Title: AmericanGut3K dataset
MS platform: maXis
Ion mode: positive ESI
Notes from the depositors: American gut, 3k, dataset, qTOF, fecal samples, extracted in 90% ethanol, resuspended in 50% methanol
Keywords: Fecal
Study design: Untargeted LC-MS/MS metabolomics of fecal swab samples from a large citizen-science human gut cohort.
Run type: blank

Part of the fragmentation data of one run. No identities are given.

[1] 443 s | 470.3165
| m/z | rel. int. |
|---|---|
| 85.0998 | 25 |
| 89.0579 | 128 |
| 133.0862 | 66 |
| 166.0896 | 59 |
| 177.1108 | 64 |
| 188.1052 | 31 |
| 232.1337 | 25 |
| 239.2356 | 114 |
| 254.1444 | 32 |
| 283.2625 | 999 |
| 284.2647 | 154 |
| 285.2693 | 25 |
| 329.2301 | 21 |
| 470.3152 | 62 |

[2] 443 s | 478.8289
| m/z | rel. int. |
|---|---|
| 87.0458 | 23 |
| 89.0571 | 73 |
| 95.0841 | 26 |
| 133.0848 | 120 |
| 144.0760 | 28 |
| 171.1361 | 44 |
| 177.1078 | 54 |
| 210.1142 | 49 |
| 239.2361 | 72 |
| 254.1385 | 31 |
| 255.2277 | 175 |
| 256.2315 | 20 |
| 283.2618 | 999 |
| 284.2646 | 196 |
| 307.2148 | 47 |
| 470.3146 | 44 |

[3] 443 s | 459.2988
| m/z | rel. int. |
|---|---|
| 87.0435 | 25 |
| 89.0583 | 233 |
| 95.0861 | 24 |
| 133.0840 | 244 |
| 155.0988 | 27 |
| 177.1099 | 139 |
| 221.1379 | 24 |
| 239.2338 | 35 |
| 283.2619 | 999 |
| 284.2662 | 214 |
| 456.2812 | 27 |
| 459.2926 | 818 |

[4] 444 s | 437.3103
| m/z | rel. int. |
|---|---|
| 81.0673 | 38 |
| 83.0829 | 47 |
| 85.0996 | 26 |
| 86.0742 | 21 |
| 87.0407 | 36 |
| 89.0584 | 293 |
| 95.0822 | 40 |
| 98.9837 | 117 |
| 107.0704 | 26 |
| 109.1038 | 31 |
| 131.0708 | 22 |
| 133.0848 | 328 |
| 175.1002 | 30 |
| 177.1102 | 195 |
| 199.1241 | 69 |
| 221.1403 | 40 |
| 240.2374 | 30 |
| 283.2043 | 34 |
| 283.2625 | 999 |
| 284.2682 | 219 |
| 285.2719 | 49 |
| 371.2227 | 21 |
| 377.2697 | 32 |
| 415.2549 | 23 |
| 434.7804 | 33 |

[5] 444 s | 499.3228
| m/z | rel. int. |
|---|---|
| 89.0567 | 28 |
| 93.0670 | 15 |
| 95.0842 | 31 |
| 109.1024 | 13 |
| 120.0797 | 16 |
| 133.0825 | 16 |
| 149.1319 | 15 |
| 171.1371 | 30 |
| 205.1953 | 21 |
| 210.1180 | 42 |
| 219.1435 | 16 |
| 227.2049 | 15 |
| 247.9656 | 15 |
| 256.2343 | 13 |
| 261.2544 | 50 |
| 283.2619 | 252 |
| 284.2607 | 33 |
| 317.2780 | 15 |
| 321.2741 | 36 |
| 325.2714 | 14 |
| 377.2311 | 15 |
| 381.2896 | 20 |
| 404.2843 | 15 |
| 421.2479 | 12 |
| 423.2595 | 16 |
| 429.9904 | 18 |
| 471.3160 | 15 |
| 496.3102 | 44 |
| 497.3286 | 15 |
| 497.3574 | 14 |
| 499.3245 | 999 |

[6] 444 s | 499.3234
| m/z | rel. int. |
|---|---|
| 81.0696 | 19 |
| 89.0625 | 10 |
| 91.0730 | 12 |
| 97.0995 | 12 |
| 109.0969 | 13 |
| 111.0854 | 15 |
| 113.0554 | 12 |
| 121.0976 | 35 |
| 124.0708 | 16 |
| 135.1205 | 14 |
| 143.1099 | 15 |
| 155.0639 | 10 |
| 155.0994 | 12 |
| 171.1342 | 15 |
| 172.1362 | 13 |
| 199.1678 | 26 |
| 232.1301 | 19 |
| 256.2471 | 11 |
| 261.2565 | 20 |
| 276.1577 | 27 |
| 283.2607 | 147 |
| 317.2666 | 11 |
| 319.3075 | 16 |
| 321.2763 | 27 |
| 329.2374 | 13 |
| 365.1473 | 10 |
| 381.2954 | 48 |
| 407.7984 | 17 |
| 439.7654 | 10 |
| 440.3442 | 12 |
| 441.3115 | 39 |
| 492.3367 | 38 |
| 494.1740 | 10 |
| 496.3100 | 21 |
| 496.3889 | 12 |
| 499.3254 | 999 |

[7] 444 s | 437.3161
| m/z | rel. int. |
|---|---|
| 79.0534 | 23 |
| 81.0688 | 79 |
| 89.0575 | 366 |
| 95.0845 | 56 |
| 97.0995 | 37 |
| 98.9823 | 236 |
| 102.0634 | 21 |
| 109.0957 | 30 |
| 111.0527 | 34 |
| 117.0887 | 21 |
| 131.0675 | 41 |
| 133.0846 | 341 |
| 137.1432 | 24 |
| 146.0901 | 30 |
| 153.1257 | 26 |
| 155.0993 | 53 |
| 163.1503 | 22 |
| 175.0973 | 41 |
| 177.1114 | 61 |
| 218.0969 | 29 |
| 221.1344 | 26 |
| 239.2375 | 52 |
| 257.2404 | 26 |
| 267.1684 | 35 |
| 283.1573 | 21 |
| 283.2626 | 999 |
| 284.2628 | 188 |
| 318.1986 | 65 |
| 353.2321 | 31 |
| 377.2601 | 29 |
| 434.7632 | 39 |
| 435.2708 | 40 |

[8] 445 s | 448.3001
| m/z | rel. int. |
|---|---|
| 83.0844 | 42 |
| 85.0943 | 57 |
| 89.0610 | 38 |
| 97.0991 | 36 |
| 98.9844 | 106 |
| 109.0980 | 36 |
| 116.9917 | 39 |
| 124.0835 | 54 |
| 137.1281 | 49 |
| 144.1185 | 31 |
| 166.0852 | 74 |
| 177.1118 | 33 |
| 183.1698 | 80 |
| 188.1098 | 45 |
| 189.0499 | 46 |
| 199.1657 | 77 |
| 210.1149 | 39 |
| 227.1965 | 32 |
| 239.2362 | 112 |
| 254.1502 | 71 |
| 255.2236 | 87 |
| 283.2109 | 73 |
| 283.2637 | 999 |
| 284.2689 | 220 |
| 285.2627 | 63 |
| 297.2415 | 36 |
| 329.2384 | 42 |
| 330.6660 | 45 |
| 347.1251 | 49 |
| 395.2306 | 32 |
| 395.7220 | 46 |
| 415.3390 | 40 |
| 419.2169 | 35 |
| 421.3418 | 33 |
| 445.2549 | 61 |
| 445.7773 | 39 |

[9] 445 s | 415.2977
| m/z | rel. int. |
|---|---|
| 80.0542 | 22 |
| 83.0874 | 37 |
| 85.1012 | 38 |
| 88.8644 | 21 |
| 89.0577 | 286 |
| 90.0606 | 35 |
| 97.0990 | 26 |
| 123.1153 | 27 |
| 133.0842 | 417 |
| 134.0893 | 22 |
| 137.1300 | 34 |
| 151.1490 | 34 |
| 177.1110 | 121 |
| 221.1350 | 65 |
| 221.2286 | 26 |
| 235.2376 | 28 |
| 239.2340 | 138 |
| 283.2219 | 31 |
| 283.2629 | 999 |
| 284.2695 | 171 |
| 328.2063 | 24 |
| 412.2610 | 25 |
| 412.7712 | 32 |
| 413.2614 | 26 |

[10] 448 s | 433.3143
| m/z | rel. int. |
|---|---|
| 93.0684 | 64 |
| 96.0880 | 69 |
| 98.9829 | 162 |
| 124.0826 | 72 |
| 156.9897 | 64 |
| 171.1399 | 74 |
| 180.0019 | 52 |
| 199.1698 | 79 |
| 205.1052 | 67 |
| 216.9836 | 76 |
| 235.2429 | 62 |
| 255.1634 | 57 |
| 255.2278 | 999 |
| 255.8072 | 43 |
| 256.2244 | 64 |
| 283.2610 | 55 |
| 284.2858 | 60 |
| 299.2635 | 72 |
| 355.2865 | 41 |
| 373.7217 | 57 |
| 384.3705 | 67 |
| 410.2935 | 93 |
| 431.2207 | 60 |
| 431.2944 | 52 |

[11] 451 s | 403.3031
| m/z | rel. int. |
|---|---|
| 97.0984 | 21 |
| 103.0358 | 39 |
| 239.2424 | 38 |
| 240.2319 | 23 |
| 255.2303 | 112 |
| 283.1995 | 30 |
| 283.2616 | 999 |
| 284.2679 | 230 |

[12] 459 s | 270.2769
| m/z | rel. int. |
|---|---|
| 85.0995 | 23 |
| 156.0142 | 21 |
| 205.9935 | 30 |
| 241.2633 | 17 |
| 270.2779 | 999 |

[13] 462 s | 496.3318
| m/z | rel. int. |
|---|---|
| 85.1008 | 91 |
| 87.0427 | 86 |
| 89.0526 | 191 |
| 98.9849 | 104 |
| 103.0474 | 123 |
| 117.0898 | 377 |
| 155.0993 | 223 |
| 169.1040 | 159 |
| 175.1306 | 159 |
| 187.0586 | 127 |
| 195.1439 | 141 |
| 199.1245 | 368 |
| 221.1393 | 164 |
| 240.1960 | 91 |
| 255.2301 | 268 |
| 259.2094 | 123 |
| 273.2714 | 209 |
| 283.2608 | 177 |
| 300.2289 | 150 |
| 305.2345 | 127 |
| 313.3210 | 154 |
| 316.2959 | 95 |
| 317.1813 | 145 |
| 374.7547 | 132 |
| 375.2814 | 86 |
| 485.8723 | 241 |
| 491.2354 | 86 |
| 494.5172 | 100 |
| 494.5677 | 245 |
| 494.8131 | 141 |
| 496.3391 | 999 |

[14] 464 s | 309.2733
| m/z | rel. int. |
|---|---|
| 83.0865 | 580 |
| 93.0657 | 596 |
| 98.9838 | 999 |
| 108.0690 | 435 |
| 128.1387 | 435 |
| 135.1169 | 338 |
| 263.9173 | 451 |
| 265.7332 | 403 |
| 268.3041 | 387 |
| 270.3104 | 322 |
| 270.9210 | 290 |
| 272.8764 | 354 |

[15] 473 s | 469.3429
| m/z | rel. int. |
|---|---|
| 81.0686 | 40 |
| 85.0997 | 49 |
| 86.1001 | 57 |
| 89.0578 | 102 |
| 91.0524 | 64 |
| 95.0834 | 168 |
| 97.0979 | 53 |
| 132.0747 | 77 |
| 137.0063 | 104 |
| 151.1451 | 53 |
| 163.1493 | 57 |
| 171.1426 | 60 |
| 225.2224 | 47 |
| 233.2208 | 53 |
| 283.1434 | 53 |
| 289.2848 | 83 |
| 299.2377 | 41 |
| 309.2760 | 38 |
| 331.3312 | 60 |
| 350.3115 | 36 |
| 406.3075 | 51 |
| 409.3312 | 81 |
| 411.3343 | 45 |
| 423.3245 | 72 |
| 441.3193 | 47 |
| 466.3099 | 38 |
| 466.5247 | 96 |
| 469.3479 | 999 |

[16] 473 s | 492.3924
| m/z | rel. int. |
|---|---|
| 80.0528 | 38 |
| 85.0940 | 21 |
| 89.0573 | 150 |
| 95.0830 | 21 |
| 102.0625 | 36 |
| 123.1121 | 21 |
| 133.0840 | 186 |
| 142.0933 | 30 |
| 168.1060 | 27 |
| 171.0797 | 21 |
| 171.1361 | 191 |
| 175.0958 | 31 |
| 177.1113 | 123 |
| 199.1679 | 72 |
| 227.1994 | 186 |
| 228.2030 | 51 |
| 239.1614 | 30 |
| 255.2276 | 28 |
| 265.1648 | 31 |
| 267.2673 | 27 |
| 297.2766 | 153 |
| 298.2798 | 54 |
| 311.2056 | 23 |
| 311.2930 | 999 |
| 312.1114 | 28 |
| 312.2973 | 170 |
| 489.3336 | 28 |

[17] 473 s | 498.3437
| m/z | rel. int. |
|---|---|
| 89.0582 | 184 |
| 133.0840 | 216 |
| 134.0899 | 32 |
| 155.0980 | 23 |
| 177.1140 | 65 |
| 221.1370 | 54 |
| 311.2354 | 20 |
| 311.2943 | 999 |
| 312.2956 | 255 |
| 313.2989 | 48 |
| 495.3255 | 126 |
| 495.8157 | 51 |
| 498.3497 | 95 |

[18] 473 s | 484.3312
| m/z | rel. int. |
|---|---|
| 81.0713 | 24 |
| 89.0582 | 76 |
| 95.0825 | 31 |
| 99.1151 | 32 |
| 117.0854 | 53 |
| 133.0847 | 110 |
| 137.1322 | 78 |
| 171.1366 | 33 |
| 180.1018 | 25 |
| 188.1077 | 68 |
| 210.1189 | 34 |
| 218.1996 | 28 |
| 228.2343 | 33 |
| 233.1953 | 28 |
| 247.1678 | 27 |
| 265.1693 | 32 |
| 267.2676 | 71 |
| 311.2936 | 999 |
| 312.2975 | 268 |
| 313.2981 | 34 |
| 319.1871 | 32 |
| 321.7274 | 24 |
| 333.1830 | 31 |
| 351.1973 | 32 |
| 355.3180 | 32 |
| 370.6703 | 34 |
| 423.2440 | 28 |
| 481.2561 | 26 |
| 481.3578 | 76 |
| 482.2673 | 34 |

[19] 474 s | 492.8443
| m/z | rel. int. |
|---|---|
| 87.0420 | 21 |
| 89.0580 | 149 |
| 95.0842 | 21 |
| 102.0674 | 23 |
| 124.0783 | 25 |
| 131.0666 | 22 |
| 133.0837 | 222 |
| 155.0987 | 32 |
| 171.1353 | 49 |
| 175.0938 | 25 |
| 177.1101 | 110 |
| 221.1353 | 51 |
| 227.1985 | 53 |
| 267.2729 | 21 |
| 297.2817 | 89 |
| 311.2929 | 999 |
| 312.2979 | 173 |
| 313.2995 | 29 |

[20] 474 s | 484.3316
| m/z | rel. int. |
|---|---|
| 89.0580 | 58 |
| 95.0865 | 21 |
| 97.1025 | 20 |
| 109.1004 | 53 |
| 133.0854 | 47 |
| 144.0798 | 25 |
| 166.0885 | 43 |
| 171.1340 | 24 |
| 177.1113 | 46 |
| 267.2671 | 72 |
| 268.2706 | 23 |
| 311.2480 | 27 |
| 311.2945 | 999 |
| 312.2980 | 151 |
| 313.3007 | 28 |
| 333.1817 | 21 |

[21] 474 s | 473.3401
| m/z | rel. int. |
|---|---|
| 81.0675 | 28 |
| 87.0438 | 25 |
| 89.0591 | 233 |
| 123.1103 | 24 |
| 124.0763 | 23 |
| 133.0841 | 208 |
| 134.0904 | 41 |
| 171.1365 | 27 |
| 175.0936 | 24 |
| 177.1104 | 145 |
| 199.1236 | 23 |
| 199.1654 | 27 |
| 221.1389 | 43 |
| 227.2003 | 81 |
| 267.2704 | 43 |
| 283.2634 | 26 |
| 309.1887 | 28 |
| 311.2936 | 999 |
| 312.2995 | 253 |
| 313.3031 | 35 |
| 470.3471 | 25 |
| 471.3249 | 41 |

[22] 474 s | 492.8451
| m/z | rel. int. |
|---|---|
| 87.0415 | 33 |
| 89.0589 | 279 |
| 133.0839 | 170 |
| 155.0999 | 34 |
| 171.1374 | 42 |
| 177.1091 | 143 |
| 221.1376 | 54 |
| 267.2668 | 25 |
| 297.2784 | 47 |
| 311.2943 | 999 |
| 312.2948 | 212 |
| 313.2983 | 21 |

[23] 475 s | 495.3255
| m/z | rel. int. |
|---|---|
| 87.0415 | 21 |
| 89.0575 | 183 |
| 124.0777 | 21 |
| 133.0842 | 240 |
| 134.0869 | 24 |
| 155.0972 | 33 |
| 177.1097 | 147 |
| 221.1368 | 42 |
| 267.2686 | 36 |
| 311.2936 | 999 |
| 312.2981 | 260 |
| 313.3011 | 46 |
| 495.3221 | 755 |

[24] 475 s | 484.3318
| m/z | rel. int. |
|---|---|
| 81.0696 | 23 |
| 85.0998 | 38 |
| 89.0582 | 85 |
| 95.0869 | 21 |
| 97.1008 | 27 |
| 123.1146 | 32 |
| 133.0845 | 55 |
| 144.0779 | 22 |
| 166.0913 | 31 |
| 177.1124 | 42 |
| 210.1108 | 27 |
| 267.2644 | 89 |
| 311.2939 | 999 |
| 312.2963 | 253 |
| 481.2682 | 28 |

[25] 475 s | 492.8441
| m/z | rel. int. |
|---|---|
| 87.0429 | 27 |
| 89.0584 | 149 |
| 95.0856 | 20 |
| 133.0848 | 201 |
| 175.0947 | 29 |
| 177.1119 | 56 |
| 221.1384 | 41 |
| 267.2661 | 61 |
| 297.2774 | 39 |
| 311.2925 | 999 |
| 312.2970 | 208 |
| 484.3334 | 22 |

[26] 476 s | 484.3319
| m/z | rel. int. |
|---|---|
| 85.1019 | 32 |
| 87.0428 | 25 |
| 89.0589 | 84 |
| 97.0996 | 23 |
| 133.0838 | 46 |
| 166.0896 | 37 |
| 177.1102 | 30 |
| 188.1023 | 35 |
| 210.1124 | 24 |
| 267.2690 | 101 |
| 311.2935 | 999 |
| 312.2970 | 218 |
| 313.3070 | 35 |

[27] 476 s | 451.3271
| m/z | rel. int. |
|---|---|
| 80.0563 | 22 |
| 89.0588 | 250 |
| 131.0687 | 21 |
| 133.0838 | 306 |
| 171.1403 | 69 |
| 177.0895 | 23 |
| 177.1113 | 165 |
| 183.1771 | 72 |
| 219.1221 | 21 |
| 221.1440 | 47 |
| 227.2014 | 93 |
| 267.2660 | 54 |
| 283.1667 | 30 |
| 311.2947 | 999 |
| 312.2994 | 224 |
| 319.1839 | 26 |

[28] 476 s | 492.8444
| m/z | rel. int. |
|---|---|
| 89.0590 | 171 |
| 95.0820 | 34 |
| 102.0675 | 35 |
| 133.0846 | 204 |
| 177.1097 | 86 |
| 199.1685 | 22 |
| 219.1206 | 26 |
| 221.1449 | 24 |
| 227.1947 | 56 |
| 255.2454 | 41 |
| 265.1645 | 23 |
| 267.2668 | 36 |
| 297.2761 | 35 |
| 311.2933 | 999 |
| 312.2929 | 153 |
| 435.3803 | 22 |

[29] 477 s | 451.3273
| m/z | rel. int. |
|---|---|
| 85.1006 | 30 |
| 87.0405 | 25 |
| 89.0587 | 299 |
| 97.0994 | 36 |
| 98.9814 | 21 |
| 102.0673 | 33 |
| 123.1148 | 21 |
| 131.0714 | 29 |
| 133.0843 | 211 |
| 171.1415 | 48 |
| 175.0959 | 26 |
| 177.1119 | 141 |
| 179.1287 | 21 |
| 183.1746 | 30 |
| 221.1395 | 73 |
| 227.2001 | 81 |
| 267.2655 | 44 |
| 311.2939 | 999 |
| 312.2978 | 258 |
| 313.2965 | 26 |

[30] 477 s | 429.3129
| m/z | rel. int. |
|---|---|
| 81.0674 | 39 |
| 83.0863 | 87 |
| 86.1066 | 38 |
| 87.0403 | 41 |
| 89.0579 | 258 |
| 102.0682 | 62 |
| 123.1175 | 31 |
| 124.0812 | 49 |
| 133.0846 | 381 |
| 134.0905 | 57 |
| 137.1312 | 29 |
| 167.0530 | 26 |
| 171.1453 | 34 |
| 177.1108 | 98 |
| 199.1275 | 51 |
| 199.1709 | 34 |
| 221.1363 | 80 |
| 223.1600 | 39 |
| 227.2023 | 95 |
| 231.1304 | 39 |
| 240.2388 | 44 |
| 267.2725 | 67 |
| 283.2591 | 34 |
| 309.1922 | 34 |
| 309.9798 | 33 |
| 311.2943 | 999 |
| 311.3799 | 28 |
| 312.2948 | 206 |
| 313.3069 | 106 |
| 325.3270 | 28 |
| 353.2162 | 41 |
| 376.2980 | 41 |
| 408.3913 | 41 |
| 427.3164 | 56 |
| 427.3519 | 26 |
